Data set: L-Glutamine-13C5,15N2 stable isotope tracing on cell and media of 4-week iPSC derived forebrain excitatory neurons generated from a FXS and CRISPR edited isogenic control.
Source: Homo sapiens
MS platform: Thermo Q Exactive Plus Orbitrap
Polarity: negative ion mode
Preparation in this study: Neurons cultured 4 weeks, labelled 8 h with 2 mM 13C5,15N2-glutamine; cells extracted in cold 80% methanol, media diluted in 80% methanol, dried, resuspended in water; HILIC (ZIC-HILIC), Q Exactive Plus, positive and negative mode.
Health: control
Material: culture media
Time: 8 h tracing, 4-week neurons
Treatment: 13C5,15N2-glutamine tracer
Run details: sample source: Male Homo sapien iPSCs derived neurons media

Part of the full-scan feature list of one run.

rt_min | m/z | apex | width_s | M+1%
13.18 | 159.067 | 3.6e6 | 17 | -
13.18 | 133.051 | 3.6e6 | 17 | 7
13.18 | 124.050 | 3.5e6 | 14 | 6
13.18 | 121.040 | 3.5e6 | 16 | 8
13.18 | 108.019 | 3.4e6 | 7 | -
13.18 | 150.066 | 3.3e6 | 17 | 7
13.18 | 110.035 | 3.2e6 | 9 | -
13.18 | 95.024 | 3.2e6 | 9 | -
13.18 | 123.055 | 3.0e6 | 17 | -
13.18 | 162.066 | 3.0e6 | 7 | 9
13.18 | 149.046 | 3.0e6 | 7 | -
13.18 | 81.044 | 3.0e6 | 9 | -
13.18 | 186.078 | 2.9e6 | 7 | -
13.18 | 147.067 | 2.9e6 | 14 | 8
13.18 | 82.040 | 2.9e6 | 9 | -
13.18 | 98.023 | 2.8e6 | 52 | -
13.18 | 125.035 | 2.8e6 | 9 | -
13.18 | 189.077 | 2.7e6 | 17 | 10
13.18 | 160.051 | 2.5e6 | 7 | 9
13.18 | 187.062 | 2.5e6 | 17 | 10
13.18 | 137.035 | 2.5e6 | 9 | -
13.18 | 119.024 | 2.4e6 | 7 | -
13.18 | 161.046 | 2.4e6 | 7 | -
13.18 | 172.062 | 2.4e6 | 17 | -
13.18 | 173.046 | 2.3e6 | 7 | 7
13.18 | 111.019 | 2.3e6 | 7 | -
13.18 | 94.003 | 2.3e6 | 7 | -
13.18 | 202.073 | 2.2e6 | 7 | 13
13.18 | 99.019 | 2.2e6 | 9 | -
13.18 | 177.077 | 2.1e6 | 17 | -
13.18 | 146.035 | 2.1e6 | 17 | -
13.18 | 116.024 | 2.1e6 | 7 | -
13.18 | 117.020 | 1.9e6 | 7 | -
13.18 | 97.039 | 1.9e6 | 9 | -
13.18 | 152.046 | 1.9e6 | 7 | -
13.18 | 164.046 | 1.9e6 | 14 | -
13.18 | 198.078 | 1.8e6 | 13 | -
13.18 | 144.056 | 1.8e6 | 17 | -
13.18 | 201.078 | 1.8e6 | 7 | -
13.18 | 138.066 | 1.8e6 | 14 | -
13.18 | 150.030 | 1.7e6 | 7 | -
13.18 | 166.061 | 1.7e6 | 9 | -
13.18 | 123.019 | 1.7e6 | 7 | -
13.18 | 173.082 | 1.7e6 | 13 | -
13.18 | 86.023 | 1.6e6 | 17 | -
13.18 | 214.073 | 1.6e6 | 16 | -
13.18 | 120.019 | 1.6e6 | 7 | -
13.18 | 184.062 | 1.6e6 | 7 | -
13.18 | 216.089 | 1.6e6 | 17 | -
13.18 | 191.057 | 1.6e6 | 14 | -
13.18 | 147.030 | 1.5e6 | 7 | -
13.18 | 139.050 | 1.5e6 | 9 | -
13.18 | 190.073 | 1.5e6 | 13 | -
13.18 | 111.055 | 1.5e6 | 16 | -
13.18 | 188.057 | 1.5e6 | 7 | -
13.18 | 146.071 | 1.5e6 | 17 | -
13.18 | 158.046 | 1.5e6 | 17 | -
13.18 | 138.030 | 1.4e6 | 9 | -
13.18 | 108.055 | 1.4e6 | 7 | -
13.18 | 135.055 | 1.4e6 | 17 | -
13.18 | 132.019 | 1.3e6 | 7 | -
13.18 | 205.073 | 1.3e6 | 7 | -
13.18 | 140.045 | 1.3e6 | 9 | -
13.18 | 135.030 | 1.3e6 | 9 | -
13.18 | 178.062 | 1.3e6 | 17 | -
13.18 | 96.008 | 1.2e6 | 9 | -
13.18 | 113.034 | 1.2e6 | 9 | -
13.44 | 94.979 | 4.8e6 | 179 | -
13.51 | 106.040 | 3.4e7 | 11 | -
13.59 | 106.040 | 3.4e7 | 7 | -
13.66 | 94.003 | 1.3e6 | 12 | -
13.87 | 106.040 | 3.1e7 | 6 | -
13.90 | 122.035 | 5.7e6 | 14 | -
13.90 | 136.051 | 4.5e6 | 14 | -
13.90 | 117.020 | 1.4e6 | 14 | -
14.04 | 106.040 | 3.3e7 | 9 | -
14.07 | 76.987 | 1.3e6 | 7 | -
14.33 | 106.040 | 3.7e7 | 6 | 6
14.33 | 136.051 | 6.0e6 | 29 | 6
14.33 | 152.046 | 1.9e6 | 22 | -
14.33 | 120.019 | 1.6e6 | 23 | -
14.33 | 139.050 | 1.4e6 | 45 | -
14.35 | 107.035 | 1.8e7 | 30 | 4
14.35 | 145.051 | 9.9e6 | 43 | 8
14.35 | 132.056 | 9.0e6 | 45 | -
14.35 | 131.035 | 7.9e6 | 36 | -
14.35 | 122.035 | 7.7e6 | 29 | 5
14.35 | 148.051 | 6.8e6 | 36 | 8
14.35 | 134.035 | 6.0e6 | 36 | 6
14.35 | 157.051 | 4.7e6 | 23 | -
14.35 | 130.040 | 4.4e6 | 23 | -
14.35 | 163.062 | 4.4e6 | 43 | 9
14.35 | 120.056 | 4.2e6 | 37 | -
14.35 | 90.008 | 4.1e6 | 23 | -
14.35 | 105.045 | 4.0e6 | 45 | 8
14.35 | 121.051 | 3.8e6 | 43 | -
14.35 | 133.051 | 3.8e6 | 23 | -
14.35 | 93.008 | 3.8e6 | 23 | -
14.35 | 171.067 | 3.7e6 | 23 | 10
14.35 | 175.062 | 3.5e6 | 23 | -
